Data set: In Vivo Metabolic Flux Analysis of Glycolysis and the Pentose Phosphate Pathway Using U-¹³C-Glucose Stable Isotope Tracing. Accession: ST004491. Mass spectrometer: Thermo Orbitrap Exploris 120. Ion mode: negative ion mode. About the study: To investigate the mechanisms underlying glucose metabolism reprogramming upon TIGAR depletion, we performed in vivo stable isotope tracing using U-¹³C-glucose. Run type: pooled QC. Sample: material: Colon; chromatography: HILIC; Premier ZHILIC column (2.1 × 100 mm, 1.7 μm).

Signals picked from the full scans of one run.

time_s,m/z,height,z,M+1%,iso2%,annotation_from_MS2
348,399.0459,4.4e5,-,-,-,
349,409.0427,3.9e5,1,14,-,
349,519.0517,1.1e6,-,-,-,
351,802.0643,5.1e5,1,15,5,
351,478.9671,5.0e5,1,26,5,
351,435.9250,4.5e5,-,-,-,
351,661.0453,4.4e5,1,11,-,
351,759.0220,3.7e5,-,-,-,
352,445.0526,1.3e7,1,13,3,Cdp-ethanolamine; C11H20N4O11P2 [M-H]-
352,586.0587,1.6e6,1,22,7,
353,621.0371,5.8e5,1,23,9,C17H23N2O19P2-
354,629.1343,3.2e6,1,25,7,
356,806.9960,8.9e5,1,22,8,
356,458.9141,5.7e5,-,-,-,
356,418.9681,4.2e5,1,26,8,
356,557.8890,3.7e5,1,30,7,
357,402.9945,3.7e7,1,11,3,
357,766.0519,1.3e6,1,27,8,
357,502.9196,1.2e6,1,22,6,
357,459.9120,7.0e5,1,34,8,
357,457.1001,6.2e5,1,18,6,
357,725.1079,9.2e5,1,26,7,
358,461.9753,5.1e5,1,17,5,
358,565.0471,3.7e5,1,19,-,
362,646.1672,5.1e5,1,17,5,
362,608.2117,5.4e5,1,20,6,
362,791.2774,5.3e5,1,27,7,
362,829.2324,4.6e5,1,23,9,
362,536.0685,3.9e5,1,19,6,C14H24N3O15P2-
365,540.0553,3.7e5,1,16,5,
367,745.9715,8.3e5,1,37,9,
367,744.9729,4.0e5,-,-,-,
368,561.9074,4.8e6,-,-,-,
368,689.0539,1.0e6,1,17,-,
368,711.0228,8.8e5,1,35,20,
368,621.9289,4.8e5,1,51,55,
368,422.0871,4.2e5,-,-,-,
368,588.0742,1.6e7,1,20,6,
368,562.9055,8.8e6,1,32,6,
368,402.9943,2.6e6,1,11,-,
368,545.4315,1.7e6,2,57,-,
368,534.4474,1.1e6,2,46,-,
368,481.9415,9.0e5,-,-,-,
368,427.8512,4.9e5,-,-,-,
368,816.4028,4.5e5,2,57,-,
368,562.4070,4.0e5,-,-,-,
369,505.9877,2.5e8,1,13,4,
369,426.0216,1.1e7,1,13,3,
369,565.9542,3.2e6,1,24,6,
369,482.9391,1.5e6,1,30,-,
369,408.0110,1.2e6,1,13,-,
369,607.9240,9.4e5,1,28,25,
369,603.9554,9.3e5,1,18,-,
369,410.9136,8.1e5,1,21,16,
369,466.0015,7.6e5,1,38,-,
369,516.9723,7.1e6,2,38,-,
369,527.9562,6.0e6,1,35,13,
369,392.9029,4.4e6,1,23,15,
369,1012.9823,1.8e6,1,31,12,
369,781.4548,1.8e6,2,59,-,
369,528.4583,1.2e6,1,30,-,
369,535.9476,6.6e5,2,34,-,
369,524.9621,5.0e5,-,-,-,
369,605.9139,4.8e5,-,-,-,
369,792.4408,4.6e5,2,80,-,
370,587.9782,1.4e7,1,28,18,
370,1034.9521,2.4e6,1,57,24,
370,547.9443,1.6e6,1,22,15,
370,798.9289,1.4e6,2,69,-,
370,544.9315,8.4e5,-,-,-,
370,533.9475,7.3e5,-,-,-,
370,809.9149,6.2e5,2,81,-,
370,447.9908,5.8e5,1,29,-,
370,789.4429,5.2e5,2,63,-,
370,1045.9380,4.1e5,2,75,-,
370,798.4301,7.4e5,-,-,-,
370,543.9433,4.0e5,-,-,-,
372,519.0514,2.2e6,1,15,4,
372,625.9345,4.3e5,-,-,-,
372,660.8819,3.9e5,1,35,-,
372,822.9349,3.9e5,1,32,13,
375,621.0372,3.6e5,1,21,7,C17H23N2O19P2-
379,402.0108,2.1e6,1,11,3,
383,395.0875,2.1e6,1,15,3,
384,742.0675,6.7e6,1,27,7,
384,620.0195,3.4e6,1,19,6,
384,859.0064,4.4e5,1,50,15,
384,764.0492,3.9e5,1,26,8,
386,482.9609,7.2e6,1,12,4,
386,538.8806,1.1e6,-,-,-,
386,459.9121,4.8e5,1,22,-,
386,522.4047,4.8e5,2,52,-,
386,599.9003,4.4e5,-,-,-,
386,539.8786,3.3e6,1,22,6,
386,564.9513,1.8e6,1,27,18,
386,402.9946,1.1e6,1,11,3,
386,598.9017,6.3e5,-,-,-,
386,504.9303,4.1e5,1,33,17,
386,392.9028,3.6e5,2,29,-,
389,707.0157,4.3e5,1,16,7,
392,652.0462,1.2e6,1,20,6,
393,497.9364,4.4e5,-,-,-,
393,498.9345,7.5e5,1,31,5,
394,442.0167,2.8e6,1,12,4,
396,689.0451,3.8e5,-,-,-,
396,668.5621,8.5e5,-,-,-,
396,649.0995,7.1e5,1,39,-,
396,672.0589,4.0e5,-,-,-,
397,633.1263,1.2e6,-,-,-,
397,668.0625,1.2e7,1,65,23,
398,611.1439,6.5e7,1,27,12,
398,974.1369,4.5e5,2,73,-,
398,538.0212,3.9e5,1,24,48,
399,667.0636,1.1e7,-,-,-,
399,402.9944,1.3e6,1,9,-,
399,711.0689,6.3e5,1,45,19,
399,669.5613,4.5e5,1,35,-,
399,579.0263,2.0e7,1,21,7,
399,671.0571,1.4e6,-,-,-,
400,667.5631,9.7e5,-,-,-,
400,1003.5966,3.9e5,-,-,-,
400,690.0437,4.9e5,-,-,-,
